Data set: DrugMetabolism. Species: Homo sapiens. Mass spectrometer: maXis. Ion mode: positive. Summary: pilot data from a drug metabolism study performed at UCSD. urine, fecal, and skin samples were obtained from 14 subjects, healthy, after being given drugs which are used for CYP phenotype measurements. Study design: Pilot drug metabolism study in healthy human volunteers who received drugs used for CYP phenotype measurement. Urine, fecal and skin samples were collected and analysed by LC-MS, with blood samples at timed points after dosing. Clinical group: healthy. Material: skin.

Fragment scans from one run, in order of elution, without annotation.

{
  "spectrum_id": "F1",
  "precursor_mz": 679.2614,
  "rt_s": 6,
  "mz": [161.020, 223.101, 334.211, 337.106, 338.110, 339.118, 365.105, 365.139, 365.224, 366.142, 367.142, 383.882, 466.002, 489.007, 498.200, 508.771, 574.050, 587.399, 620.846, 641.019],
  "rel": [4, 4, 4, 73, 12, 4, 11, 100, 7, 32, 9, 4, 8, 8, 6, 5, 7, 4, 6, 4]
}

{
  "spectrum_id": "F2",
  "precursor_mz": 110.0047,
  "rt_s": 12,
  "mz": [82.008, 83.009, 83.056, 86.987, 87.986, 96.981, 100.020, 101.020, 102.025, 104.999, 105.998, 110.003],
  "rel": [79, 5, 4, 80, 7, 12, 100, 20, 4, 71, 8, 63]
}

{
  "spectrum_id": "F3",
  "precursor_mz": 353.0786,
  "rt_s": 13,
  "mz": [156.039, 173.040, 175.051, 183.046, 185.028, 188.938, 189.006, 203.050, 204.044, 206.966, 215.051, 219.031, 236.958, 243.019, 245.055, 247.093, 248.064, 264.077, 272.068, 273.078, 284.025, 353.081],
  "rel": [9, 32, 7, 24, 7, 7, 10, 100, 11, 7, 9, 28, 9, 8, 11, 9, 15, 76, 11, 11, 8, 19]
}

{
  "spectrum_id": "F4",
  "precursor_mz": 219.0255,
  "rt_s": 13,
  "mz": [97.022, 100.079, 105.025, 150.097, 152.017, 156.075, 159.058, 161.010, 161.027, 167.022, 172.019, 175.040, 177.060, 181.011, 183.036, 186.105, 186.132, 195.014, 200.041, 202.124, 206.051, 219.026],
  "rel": [3, 3, 3, 3, 5, 4, 4, 8, 10, 5, 3, 4, 4, 3, 4, 3, 3, 6, 16, 4, 3, 100]
}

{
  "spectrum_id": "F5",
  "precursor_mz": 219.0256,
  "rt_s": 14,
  "mz": [114.091, 132.062, 141.070, 148.017, 149.010, 154.090, 155.077, 156.033, 156.101, 161.034, 165.063, 172.086, 177.004, 186.111, 200.040, 200.087, 200.123, 201.084, 203.053, 209.051, 212.041, 219.029],
  "rel": [7, 7, 7, 8, 12, 8, 10, 10, 8, 12, 6, 10, 7, 9, 8, 7, 6, 10, 7, 13, 9, 100]
}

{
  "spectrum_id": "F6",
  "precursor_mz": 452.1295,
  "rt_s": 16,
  "mz": [90.041, 106.046, 139.044, 145.047, 183.048, 191.036, 192.058, 200.043, 264.076, 270.964, 272.065, 273.040, 273.082, 274.083, 275.067, 281.074, 282.085, 283.073, 337.100, 362.098, 363.112, 364.109],
  "rel": [8, 9, 7, 7, 13, 17, 17, 7, 24, 12, 48, 11, 100, 26, 11, 47, 16, 8, 8, 45, 12, 14]
}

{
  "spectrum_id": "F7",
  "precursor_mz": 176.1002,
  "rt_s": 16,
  "mz": [87.039, 98.054, 107.019, 112.069, 113.067, 116.066, 119.019, 124.022, 130.083, 147.037, 159.073, 160.081, 164.034, 173.027, 176.100],
  "rel": [6, 5, 6, 9, 23, 9, 7, 4, 10, 6, 100, 4, 7, 4, 47]
}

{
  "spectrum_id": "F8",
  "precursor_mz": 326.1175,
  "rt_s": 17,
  "mz": [85.023, 91.034, 97.023, 99.039, 127.035, 128.043, 143.011, 145.046, 157.035, 159.062, 163.057, 164.059, 188.054, 200.043, 208.996, 216.051, 237.009, 247.108, 264.128, 293.994, 306.125],
  "rel": [49, 7, 6, 5, 19, 10, 5, 100, 7, 4, 43, 7, 5, 5, 5, 4, 4, 5, 6, 4, 4]
}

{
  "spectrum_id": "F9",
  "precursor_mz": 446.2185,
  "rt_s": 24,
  "mz": [86.092, 127.882, 130.099, 132.099, 133.099, 149.059, 233.078, 234.085, 256.065, 286.993, 444.099],
  "rel": [10, 5, 4, 100, 8, 13, 10, 8, 5, 7, 4]
}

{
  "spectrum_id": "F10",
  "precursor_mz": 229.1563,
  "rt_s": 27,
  "mz": [95.029, 127.033, 129.054, 136.073, 139.036, 142.084, 143.003, 148.985, 149.057, 157.050, 184.060, 185.066, 186.011, 186.939, 186.981, 199.173, 204.959, 205.018, 209.069, 211.100, 223.035, 229.154],
  "rel": [2, 2, 3, 2, 2, 11, 3, 2, 7, 3, 14, 4, 3, 2, 3, 2, 3, 4, 3, 6, 2, 100]
}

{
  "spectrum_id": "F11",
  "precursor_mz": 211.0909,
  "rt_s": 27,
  "mz": [87.041, 93.015, 99.037, 105.029, 126.052, 126.969, 146.058, 149.056, 150.057, 161.034, 163.070, 178.998, 192.063, 192.942, 193.001, 193.056, 193.119, 195.049, 197.013, 199.026, 205.003, 211.093],
  "rel": [6, 8, 8, 20, 26, 8, 6, 100, 18, 9, 6, 6, 5, 4, 17, 8, 5, 9, 7, 6, 6, 19]
}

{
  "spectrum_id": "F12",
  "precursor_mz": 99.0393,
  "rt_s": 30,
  "mz": [87.004, 96.008, 99.039],
  "rel": [11, 7, 100]
}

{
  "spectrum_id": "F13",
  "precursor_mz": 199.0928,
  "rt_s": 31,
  "mz": [94.070, 95.045, 99.043, 126.040, 139.037, 140.037, 142.047, 145.030, 154.032, 155.081, 174.972, 181.085, 182.103, 188.023, 189.991, 191.032, 193.034, 197.071, 199.093],
  "rel": [5, 6, 6, 9, 9, 7, 7, 9, 7, 6, 6, 10, 5, 8, 7, 8, 6, 5, 100]
}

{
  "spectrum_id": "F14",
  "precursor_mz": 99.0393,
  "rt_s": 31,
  "mz": [88.000, 99.040],
  "rel": [10, 100]
}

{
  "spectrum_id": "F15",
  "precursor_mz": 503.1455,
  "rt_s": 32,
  "mz": [142.940, 159.052, 226.064, 227.039, 237.076, 264.068, 299.155, 300.039, 301.103, 315.019, 315.051, 323.037, 329.057, 337.101, 356.099, 384.014, 386.044, 387.053, 387.094, 388.048, 398.098, 409.898],
  "rel": [81, 57, 86, 62, 57, 83, 60, 79, 62, 57, 100, 67, 57, 93, 98, 67, 67, 60, 76, 64, 69, 62]
}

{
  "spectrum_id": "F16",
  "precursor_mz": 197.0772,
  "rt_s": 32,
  "mz": [109.026, 110.056, 115.038, 137.058, 139.126, 147.048, 151.037, 154.997, 155.062, 156.067, 160.012, 164.011, 165.906, 168.067, 168.987, 178.046, 186.071, 191.021, 192.978, 194.026, 195.042, 197.078],
  "rel": [6, 8, 11, 9, 10, 8, 21, 11, 11, 7, 12, 10, 10, 10, 10, 8, 7, 14, 7, 9, 7, 100]
}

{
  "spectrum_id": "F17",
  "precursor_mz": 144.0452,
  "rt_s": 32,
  "mz": [97.021, 98.056, 99.040, 101.018, 126.043, 126.059, 127.000, 127.035, 133.054, 144.044],
  "rel": [9, 46, 52, 6, 6, 12, 9, 46, 9, 100]
}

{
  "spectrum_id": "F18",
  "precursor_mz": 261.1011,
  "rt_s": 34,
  "mz": [99.039, 105.030, 113.054, 115.032, 151.036, 160.993, 176.971, 177.057, 183.070, 188.048, 189.023, 196.069, 196.103, 198.906, 199.094, 202.025, 204.082, 205.030, 213.112, 239.038, 243.087, 251.041],
  "rel": [54, 69, 54, 64, 85, 56, 67, 64, 85, 64, 64, 72, 100, 77, 74, 92, 95, 69, 62, 56, 67, 62]
}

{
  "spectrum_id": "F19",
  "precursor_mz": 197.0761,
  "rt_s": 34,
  "mz": [90.939, 124.989, 127.070, 133.036, 150.043, 151.037, 151.090, 152.043, 154.055, 154.971, 156.074, 161.055, 164.026, 174.973, 179.071, 181.093, 188.048, 188.927, 191.025, 197.077],
  "rel": [9, 6, 6, 9, 8, 10, 11, 6, 10, 12, 8, 5, 8, 7, 10, 8, 12, 6, 8, 100]
}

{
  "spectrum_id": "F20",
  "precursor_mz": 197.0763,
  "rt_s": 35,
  "mz": [99.044, 109.047, 112.988, 137.982, 145.947, 147.040, 151.075, 153.087, 155.000, 172.945, 172.994, 176.984, 178.083, 180.101, 187.061, 197.075],
  "rel": [9, 9, 8, 7, 9, 9, 6, 9, 11, 5, 8, 6, 9, 6, 9, 100]
}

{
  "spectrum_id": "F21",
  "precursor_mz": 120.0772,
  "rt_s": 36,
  "mz": [93.065, 120.078],
  "rel": [4, 100]
}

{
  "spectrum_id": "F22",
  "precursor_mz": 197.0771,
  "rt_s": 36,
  "mz": [134.017, 136.930, 137.017, 151.024, 175.046, 180.061, 197.076],
  "rel": [8, 11, 5, 5, 5, 9, 100]
}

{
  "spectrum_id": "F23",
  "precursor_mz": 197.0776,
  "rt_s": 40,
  "mz": [95.044, 109.096, 124.998, 125.055, 125.961, 126.960, 130.960, 145.014, 150.050, 154.973, 156.043, 169.005, 172.951, 172.996, 174.952, 179.920, 180.066, 181.017, 190.954, 197.078],
  "rel": [9, 6, 12, 6, 6, 9, 10, 8, 9, 6, 10, 8, 6, 7, 10, 7, 5, 7, 9, 100]
}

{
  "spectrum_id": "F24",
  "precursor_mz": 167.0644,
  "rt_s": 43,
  "mz": [84.954, 102.966, 105.027, 120.076, 120.973, 121.078, 126.051, 131.971, 143.997, 144.976, 151.976, 153.018, 165.025, 167.067],
  "rel": [12, 6, 12, 29, 6, 5, 4, 4, 4, 3, 3, 4, 7, 100]
}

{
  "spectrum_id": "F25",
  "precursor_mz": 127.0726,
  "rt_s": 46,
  "mz": [83.044, 84.957, 85.023, 85.060, 85.970, 99.040, 99.076, 102.962, 109.023, 109.058, 127.072],
  "rel": [28, 21, 13, 3, 3, 4, 4, 4, 11, 9, 100]
}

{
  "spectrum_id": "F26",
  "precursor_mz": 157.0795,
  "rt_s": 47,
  "mz": [95.081, 97.059, 98.057, 99.039, 118.936, 119.032, 121.022, 125.001, 125.031, 134.034, 135.942, 138.081, 139.072, 157.081],
  "rel": [5, 11, 5, 4, 4, 7, 4, 6, 7, 11, 4, 4, 8, 100]
}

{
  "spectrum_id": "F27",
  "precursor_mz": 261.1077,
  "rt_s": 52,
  "mz": [115.036, 126.038, 126.087, 152.055, 160.952, 162.033, 178.119, 189.004, 197.123, 203.000, 225.146, 227.120, 232.019, 234.025, 239.090, 242.149, 244.104, 259.125, 261.110],
  "rel": [6, 5, 3, 5, 4, 4, 5, 4, 5, 5, 5, 5, 6, 7, 6, 4, 5, 5, 100]
}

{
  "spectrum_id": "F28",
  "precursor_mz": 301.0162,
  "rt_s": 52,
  "mz": [81.066, 125.096, 144.953, 157.079, 167.024, 167.917, 184.071, 185.080, 186.088, 199.047, 207.064, 209.871, 221.055, 222.062, 223.052, 247.061, 249.028, 258.968, 262.024, 271.044, 277.143, 301.020],
  "rel": [10, 7, 7, 54, 9, 9, 7, 12, 16, 9, 8, 8, 100, 7, 29, 7, 10, 8, 9, 8, 9, 19]
}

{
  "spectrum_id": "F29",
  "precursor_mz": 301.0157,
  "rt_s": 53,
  "mz": [84.036, 113.052, 130.942, 155.028, 157.083, 185.099, 186.087, 219.042, 221.058, 222.067, 223.054, 229.055, 239.009, 252.062, 275.022, 280.920, 281.085, 293.063, 301.015],
  "rel": [5, 7, 5, 4, 15, 5, 28, 6, 100, 15, 31, 4, 4, 4, 4, 5, 4, 5, 15]
}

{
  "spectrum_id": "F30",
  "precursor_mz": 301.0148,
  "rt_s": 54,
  "mz": [186.087, 204.030, 221.058, 222.056, 223.054, 301.012],
  "rel": [19, 5, 100, 13, 10, 5]
}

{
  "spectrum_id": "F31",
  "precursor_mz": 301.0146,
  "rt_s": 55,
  "mz": [185.081, 186.089, 204.033, 221.058, 222.063, 223.059, 301.016],
  "rel": [11, 18, 7, 100, 24, 30, 13]
}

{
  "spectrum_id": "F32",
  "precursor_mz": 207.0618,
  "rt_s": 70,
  "mz": [85.057, 111.079, 139.104, 148.943, 153.093, 160.068, 162.060, 162.082, 169.043, 178.044, 189.877, 204.054, 207.062],
  "rel": [5, 6, 7, 7, 6, 7, 8, 7, 7, 13, 6, 7, 100]
}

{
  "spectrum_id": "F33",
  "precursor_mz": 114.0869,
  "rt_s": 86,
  "mz": [74.968, 90.941, 100.939, 108.955, 114.088],
  "rel": [5, 18, 17, 9, 100]
}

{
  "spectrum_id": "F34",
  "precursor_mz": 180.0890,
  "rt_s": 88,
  "mz": [83.085, 85.059, 93.015, 109.039, 127.050, 135.053, 142.059, 143.104, 145.010, 147.031, 157.976, 160.062, 162.080, 164.996, 166.059, 168.084, 171.084, 171.794, 173.080, 176.106, 178.061, 180.089],
  "rel": [5, 5, 5, 7, 5, 14, 5, 15, 5, 5, 5, 5, 28, 5, 5, 6, 100, 6, 5, 6, 6, 78]
}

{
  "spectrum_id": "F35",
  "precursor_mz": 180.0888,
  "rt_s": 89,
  "mz": [162.079, 171.084, 172.089, 180.089],
  "rel": [9, 100, 7, 43]
}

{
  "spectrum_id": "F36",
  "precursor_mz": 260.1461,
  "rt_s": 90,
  "mz": [125.094, 135.051, 143.105, 144.055, 145.067, 158.973, 162.075, 171.085, 178.970, 179.914, 180.090, 180.165, 192.101, 197.191, 199.063, 202.068, 205.018, 217.080, 229.042, 231.080, 242.995, 243.026],
  "rel": [16, 5, 40, 6, 6, 5, 4, 31, 7, 7, 100, 7, 5, 5, 4, 6, 5, 6, 8, 5, 5, 11]
}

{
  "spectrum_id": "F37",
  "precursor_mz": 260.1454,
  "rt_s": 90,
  "mz": [125.095, 143.107, 162.084, 171.084, 180.089, 181.097, 199.064, 205.082, 217.072, 219.030, 231.077],
  "rel": [8, 24, 5, 46, 100, 6, 5, 5, 7, 4, 4]
}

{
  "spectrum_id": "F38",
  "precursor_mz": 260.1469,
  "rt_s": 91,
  "mz": [125.093, 143.104, 171.084, 180.089, 199.053, 217.071, 243.028],
  "rel": [9, 34, 25, 100, 4, 6, 7]
}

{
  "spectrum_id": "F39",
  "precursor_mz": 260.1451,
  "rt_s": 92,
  "mz": [125.094, 143.104, 162.079, 171.084, 180.089, 181.091, 217.076, 243.035],
  "rel": [7, 24, 5, 27, 100, 6, 7, 6]
}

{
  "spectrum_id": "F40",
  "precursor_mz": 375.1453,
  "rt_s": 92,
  "mz": [149.058, 158.063, 162.999, 163.042, 175.974, 183.095, 213.074, 213.113, 215.006, 215.038, 216.045, 223.020, 233.041, 233.076, 239.094, 257.054, 269.101, 292.064, 298.088, 303.087, 319.116, 339.128],
  "rel": [47, 10, 8, 9, 8, 12, 8, 24, 7, 11, 14, 7, 20, 7, 10, 8, 12, 8, 14, 9, 8, 100]
}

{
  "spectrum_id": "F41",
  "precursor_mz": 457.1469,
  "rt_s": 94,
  "mz": [125.095, 143.101, 154.943, 160.990, 199.058, 206.999, 213.082, 259.143, 293.099, 295.051, 295.118, 296.994, 297.037, 299.201, 308.846, 315.048, 321.060, 324.035, 347.126, 386.976, 405.828, 413.204],
  "rel": [10, 6, 12, 8, 7, 6, 6, 7, 7, 11, 18, 9, 52, 10, 6, 100, 9, 6, 7, 7, 9, 6]
}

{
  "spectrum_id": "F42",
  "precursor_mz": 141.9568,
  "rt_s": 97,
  "mz": [74.945, 83.044, 83.082, 85.060, 90.943, 97.069, 97.100, 97.970, 100.937, 107.081, 108.088, 109.038, 115.960, 118.043, 125.092, 127.048, 130.053, 131.964, 132.039, 141.954],
  "rel": [5, 5, 13, 14, 9, 5, 18, 5, 9, 13, 8, 5, 7, 26, 100, 21, 28, 8, 7, 7]
}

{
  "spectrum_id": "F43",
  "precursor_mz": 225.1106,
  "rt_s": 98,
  "mz": [85.061, 105.029, 151.111, 159.965, 165.119, 166.026, 177.952, 180.089, 181.986, 182.934, 183.907, 189.019, 207.139, 216.961, 219.020, 225.110],
  "rel": [8, 14, 10, 9, 6, 9, 6, 7, 8, 8, 11, 6, 8, 5, 6, 100]
}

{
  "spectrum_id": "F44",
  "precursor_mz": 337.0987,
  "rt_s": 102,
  "mz": [107.068, 179.053, 180.996, 181.081, 182.194, 183.974, 195.004, 197.050, 225.109, 229.105, 232.034, 246.070, 258.055, 258.081, 272.977, 279.079, 282.991, 303.186, 309.912, 311.061, 321.022, 335.233],
  "rel": [7, 6, 4, 100, 4, 7, 4, 6, 5, 6, 6, 10, 7, 9, 7, 5, 7, 5, 6, 6, 5, 6]
}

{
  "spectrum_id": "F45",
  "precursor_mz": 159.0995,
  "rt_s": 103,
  "mz": [76.928, 97.061, 99.077, 101.017, 123.076, 124.999, 128.947, 141.088, 146.961, 159.103],
  "rel": [4, 25, 6, 4, 11, 14, 6, 100, 5, 8]
}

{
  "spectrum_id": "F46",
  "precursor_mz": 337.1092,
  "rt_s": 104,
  "mz": [159.102, 160.104, 162.893, 177.110, 181.082, 182.086, 183.097, 207.045, 207.090, 245.083, 246.031, 248.093, 256.088, 269.125, 270.109, 286.995, 310.029, 319.151, 334.096, 335.189, 337.105],
  "rel": [1, 1, 1, 1, 14, 1, 2, 1, 1, 1, 1, 1, 2, 1, 1, 1, 1, 1, 1, 1, 100]
}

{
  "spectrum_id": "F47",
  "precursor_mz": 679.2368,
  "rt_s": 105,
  "mz": [337.105, 338.109, 339.118, 362.941, 365.138, 366.144, 367.141, 389.014, 396.059, 406.770, 435.064, 444.026, 470.132, 471.112, 497.086, 510.016, 510.929, 525.113, 545.890, 566.431, 571.207, 603.992],
  "rel": [69, 25, 6, 6, 100, 35, 13, 7, 7, 6, 6, 8, 7, 6, 7, 6, 7, 6, 6, 11, 7, 10]
}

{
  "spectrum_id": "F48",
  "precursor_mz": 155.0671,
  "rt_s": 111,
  "mz": [81.064, 83.044, 95.043, 97.060, 105.025, 108.090, 109.060, 111.041, 111.080, 113.960, 119.048, 124.026, 127.072, 131.036, 131.971, 136.927, 137.014, 137.058, 137.093, 140.041, 142.958, 155.067],
  "rel": [28, 23, 58, 9, 9, 9, 44, 33, 11, 52, 7, 9, 64, 19, 43, 11, 9, 87, 9, 16, 8, 100]
}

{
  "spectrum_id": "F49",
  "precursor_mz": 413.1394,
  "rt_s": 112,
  "mz": [93.049, 105.024, 149.054, 182.993, 183.104, 184.098, 209.075, 213.110, 224.062, 225.110, 243.009, 250.079, 265.005, 270.038, 284.015, 291.090, 297.042, 306.093, 313.013, 324.993, 364.057, 413.145],
  "rel": [8, 9, 24, 7, 7, 8, 12, 12, 11, 28, 7, 14, 9, 8, 7, 10, 7, 7, 7, 11, 7, 100]
}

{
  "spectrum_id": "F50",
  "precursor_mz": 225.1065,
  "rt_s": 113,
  "mz": [113.958, 137.057, 140.077, 146.961, 149.056, 149.129, 161.909, 168.109, 169.951, 180.915, 181.082, 183.022, 192.135, 197.005, 197.991, 203.053, 207.101, 210.019, 215.038, 217.098, 223.092, 225.106],
  "rel": [5, 6, 5, 4, 4, 4, 4, 4, 4, 4, 5, 4, 5, 4, 4, 5, 4, 6, 4, 6, 4, 100]
}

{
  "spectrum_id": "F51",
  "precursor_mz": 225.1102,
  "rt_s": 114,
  "mz": [83.080, 105.031, 111.964, 143.100, 145.051, 149.055, 155.098, 156.044, 159.965, 166.023, 192.063, 193.067, 207.064, 207.099, 213.043, 225.108],
  "rel": [8, 7, 4, 5, 7, 7, 4, 11, 6, 7, 7, 6, 7, 17, 6, 100]
}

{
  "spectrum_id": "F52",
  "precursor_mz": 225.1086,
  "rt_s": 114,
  "mz": [81.025, 85.059, 97.025, 99.039, 109.102, 135.041, 137.093, 140.046, 141.956, 157.009, 159.969, 160.984, 161.034, 167.103, 179.011, 189.128, 192.059, 199.006, 203.057, 207.135, 213.969, 225.108],
  "rel": [5, 4, 3, 4, 4, 4, 4, 3, 6, 4, 4, 3, 4, 4, 3, 4, 8, 3, 5, 4, 5, 100]
}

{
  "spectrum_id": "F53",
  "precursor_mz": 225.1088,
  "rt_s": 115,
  "mz": [111.982, 134.094, 145.015, 151.039, 153.035, 157.048, 159.966, 167.020, 168.068, 185.050, 187.099, 189.096, 191.063, 192.064, 205.003, 207.037, 207.095, 207.133, 208.097, 209.112, 212.102, 225.108],
  "rel": [4, 4, 3, 4, 5, 6, 7, 3, 3, 4, 3, 3, 3, 8, 2, 2, 2, 3, 2, 3, 3, 100]
}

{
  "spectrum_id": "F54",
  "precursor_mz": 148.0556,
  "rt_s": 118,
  "mz": [95.080, 105.030, 113.960, 119.084, 121.007, 124.021, 124.047, 125.053, 129.052, 130.084, 133.030, 136.038],
  "rel": [28, 100, 52, 42, 42, 38, 41, 44, 30, 36, 39, 34]
}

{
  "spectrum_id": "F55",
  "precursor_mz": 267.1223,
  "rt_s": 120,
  "mz": [115.002, 131.043, 162.048, 181.073, 182.968, 187.097, 188.039, 195.016, 196.988, 213.969, 231.033, 267.122],
  "rel": [5, 7, 10, 12, 5, 8, 8, 6, 6, 7, 7, 100]
}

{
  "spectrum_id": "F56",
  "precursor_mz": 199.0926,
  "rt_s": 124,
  "mz": [96.085, 99.042, 107.046, 116.955, 121.057, 128.045, 139.035, 141.083, 149.019, 151.007, 158.005, 158.961, 167.033, 167.061, 171.041, 176.970, 179.062, 181.081, 183.059, 183.102, 187.115, 199.092],
  "rel": [4, 3, 3, 2, 3, 3, 3, 3, 2, 5, 11, 3, 4, 3, 4, 2, 3, 10, 3, 15, 3, 100]
}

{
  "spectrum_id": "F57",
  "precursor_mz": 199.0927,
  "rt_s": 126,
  "mz": [85.060, 114.999, 122.027, 123.041, 123.071, 127.108, 147.047, 149.061, 150.060, 152.101, 153.086, 155.068, 166.053, 178.080, 181.083, 182.081, 183.104, 199.092],
  "rel": [7, 7, 4, 8, 5, 4, 5, 5, 5, 5, 10, 5, 14, 4, 100, 10, 8, 77]
}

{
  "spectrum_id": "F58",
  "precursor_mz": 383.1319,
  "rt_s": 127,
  "mz": [127.088, 128.065, 171.065, 175.082, 183.098, 184.102, 191.068, 223.094, 224.101, 225.112, 227.090, 239.098, 287.079, 291.105, 293.080, 345.000, 363.016, 364.125, 366.096, 370.132, 381.255, 383.130],
  "rel": [11, 9, 11, 11, 17, 13, 10, 100, 22, 10, 11, 16, 10, 10, 11, 9, 14, 11, 16, 11, 12, 76]
}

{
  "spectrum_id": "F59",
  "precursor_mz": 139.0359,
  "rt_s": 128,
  "mz": [91.050, 114.967, 125.031, 125.054, 139.034],
  "rel": [7, 5, 8, 6, 100]
}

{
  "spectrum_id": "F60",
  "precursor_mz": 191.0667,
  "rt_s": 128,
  "mz": [105.943, 144.098, 145.101, 155.099, 167.066, 172.099, 191.066],
  "rel": [8, 19, 8, 9, 12, 9, 100]
}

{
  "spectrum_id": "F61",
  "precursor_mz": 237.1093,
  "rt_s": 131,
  "mz": [99.076, 100.104, 133.080, 149.050, 152.114, 163.072, 167.075, 169.043, 179.072, 180.005, 185.064, 193.078, 198.123, 201.109, 205.147, 207.070, 219.093, 219.170, 220.031, 224.987, 235.026, 237.108],
  "rel": [4, 6, 4, 3, 4, 20, 4, 5, 7, 5, 6, 6, 7, 3, 5, 6, 3, 4, 4, 6, 3, 100]
}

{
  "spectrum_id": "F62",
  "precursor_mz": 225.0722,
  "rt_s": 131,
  "mz": [97.023, 99.038, 125.055, 125.096, 137.061, 147.103, 160.088, 167.105, 167.143, 169.063, 180.049, 180.139, 186.942, 195.971, 203.100, 205.045, 206.077, 207.135, 209.151, 214.080, 223.095, 225.074],
  "rel": [8, 8, 9, 10, 10, 7, 7, 12, 9, 9, 10, 6, 6, 7, 7, 7, 6, 8, 28, 8, 9, 100]
}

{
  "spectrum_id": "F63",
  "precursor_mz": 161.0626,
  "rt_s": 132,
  "mz": [113.028, 118.037, 126.041, 133.029, 133.063, 135.047, 138.039, 139.028, 139.049, 143.096, 147.046, 148.053, 151.066, 161.062],
  "rel": [4, 2, 4, 3, 3, 4, 3, 2, 10, 4, 10, 8, 3, 100]
}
